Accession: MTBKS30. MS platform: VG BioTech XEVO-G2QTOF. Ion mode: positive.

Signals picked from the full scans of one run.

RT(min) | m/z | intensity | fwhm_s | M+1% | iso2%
1.75 | 332.123 | 3.3e2 | 4 | - | -
1.75 | 229.151 | 3.2e2 | 6 | - | -
1.75 | 223.064 | 1.5e2 | 5 | - | -
1.75 | 119.050 | 1.4e2 | 6 | - | -
1.76 | 181.051 | 2.8e2 | 3 | - | -
1.76 | 229.158 | 2.5e2 | 5 | - | -
1.76 | 188.997 | 1.9e2 | 5 | - | -
1.76 | 336.048 | 1.3e2 | 5 | - | -
1.79 | 213.980 | 3.5e2 | 4 | - | -
1.79 | 464.218 | 2.8e2 | 5 | - | -
1.79 | 129.016 | 2.8e2 | 5 | - | -
1.79 | 189.956 | 2.0e2 | 4 | - | -
1.79 | 312.134 | 1.5e2 | 4 | - | -
1.80 | 228.121 | 5.3e2 | 6 | - | -
1.80 | 147.044 | 4.0e2 | 5 | - | -
1.80 | 420.225 | 1.9e2 | 3 | - | -
1.80 | 171.029 | 1.7e2 | 5 | - | -
1.80 | 322.103 | 1.3e2 | 4 | - | -
1.81 | 275.566 | 4.0e2 | 3 | - | -
1.81 | 139.005 | 3.0e2 | 6 | - | -
1.81 | 166.088 | 2.5e2 | 7 | - | -
1.81 | 170.045 | 2.2e2 | 4 | - | -
1.81 | 247.131 | 2.0e2 | 5 | - | -
1.81 | 242.157 | 1.4e2 | 6 | - | -
1.82 | 166.074 | 5.7e2 | 7 | - | -
1.82 | 484.126 | 3.7e2 | 4 | - | -
1.82 | 355.079 | 3.5e2 | 5 | - | -
1.82 | 321.094 | 3.0e2 | 2 | - | -
1.82 | 269.566 | 1.5e2 | 5 | - | -
1.83 | 613.165 | 3.6e2 | 5 | - | -
1.83 | 298.568 | 3.5e2 | 4 | - | -
1.83 | 381.091 | 1.8e2 | 5 | - | -
1.83 | 170.041 | 1.4e2 | 8 | - | -
1.84 | 130.085 | 3.3e2 | 7 | - | -
1.84 | 226.071 | 2.2e2 | 3 | - | -
1.84 | 318.118 | 1.6e2 | 8 | - | -
1.84 | 128.957 | 1.4e2 | 6 | - | -
1.84 | 176.036 | 2.3e2 | 8 | - | -
1.84 | 114.972 | 1.4e2 | 3 | - | -
1.85 | 613.155 | 4.7e2 | 2 | - | -
1.85 | 251.137 | 3.4e2 | 5 | - | -
1.85 | 328.135 | 2.0e2 | 5 | - | -
1.85 | 382.208 | 2.0e2 | 3 | - | -
1.85 | 167.076 | 1.8e2 | 8 | - | -
1.85 | 98.058 | 1.7e2 | 4 | - | -
1.85 | 202.144 | 1.5e2 | 3 | - | -
1.85 | 148.055 | 1.5e2 | 4 | - | -
1.86 | 136.062 | 5.3e2 | 3 | - | -
1.86 | 278.124 | 1.5e2 | 5 | - | -
1.86 | 189.119 | 1.5e2 | 3 | - | -
1.87 | 181.052 | 5.8e2 | 6 | 20 | -
1.87 | 130.009 | 2.7e2 | 7 | - | -
1.87 | 492.210 | 2.5e2 | 3 | - | -
1.87 | 259.071 | 2.0e2 | 4 | - | -
1.88 | 212.094 | 2.4e2 | 3 | - | -
1.88 | 309.094 | 2.1e2 | 5 | - | -
1.88 | 186.957 | 2.1e2 | 9 | - | -
1.88 | 140.995 | 1.6e2 | 7 | - | -
1.88 | 157.011 | 1.3e2 | 9 | - | -
1.88 | 309.112 | 1.3e2 | 3 | - | -
1.89 | 206.105 | 1.4e2 | 8 | - | -
1.89 | 102.013 | 1.3e2 | 8 | - | -
1.90 | 202.952 | 5.0e2 | 7 | - | -
1.90 | 171.996 | 1.3e2 | 5 | - | -
1.93 | 128.950 | 5.6e2 | 9 | - | -
1.93 | 111.019 | 3.1e2 | 6 | - | -
1.93 | 267.098 | 4.2e2 | 6 | - | -
1.93 | 153.054 | 2.5e2 | 4 | - | -
1.93 | 116.069 | 2.3e2 | 4 | - | -
1.93 | 147.029 | 1.6e2 | 3 | - | -
1.93 | 152.056 | 5.3e2 | 4 | - | -
1.93 | 284.096 | 1.7e2 | 4 | - | -
1.93 | 120.081 | 1.5e2 | 8 | - | -
1.93 | 275.568 | 1.4e2 | 2 | - | -
1.94 | 143.034 | 3.5e2 | 7 | - | -
1.94 | 169.132 | 2.5e2 | 2 | - | -
1.94 | 171.066 | 2.3e2 | 3 | - | -
1.94 | 200.130 | 2.3e2 | 4 | - | -
1.94 | 113.963 | 1.8e2 | 9 | - | -
1.94 | 147.063 | 1.7e2 | 2 | - | -
1.94 | 260.101 | 1.6e2 | 5 | - | -
1.95 | 229.154 | 5.3e2 | 5 | - | -
1.95 | 259.075 | 3.1e2 | 6 | - | -
1.95 | 148.064 | 1.9e2 | 3 | - | -
1.95 | 299.064 | 1.6e2 | 4 | - | -
1.96 | 178.085 | 2.2e2 | 3 | - | -
1.96 | 116.053 | 1.8e2 | 5 | - | -
1.96 | 335.070 | 1.6e2 | 6 | - | -
1.96 | 127.040 | 1.4e2 | 2 | - | -
1.96 | 467.059 | 1.3e2 | 2 | - | -
1.97 | 299.079 | 2.3e2 | 7 | - | -
1.97 | 204.986 | 2.2e2 | 3 | - | -
1.97 | 138.056 | 2.2e2 | 4 | - | -
1.97 | 145.049 | 1.7e2 | 3 | - | -
1.97 | 184.984 | 1.5e2 | 4 | - | -
1.98 | 157.049 | 3.3e2 | 9 | - | -
1.98 | 165.046 | 2.2e2 | 6 | - | -
1.98 | 184.063 | 3.7e2 | 3 | - | -
1.98 | 137.059 | 2.2e2 | 2 | - | -
1.98 | 167.057 | 1.7e2 | 3 | - | -
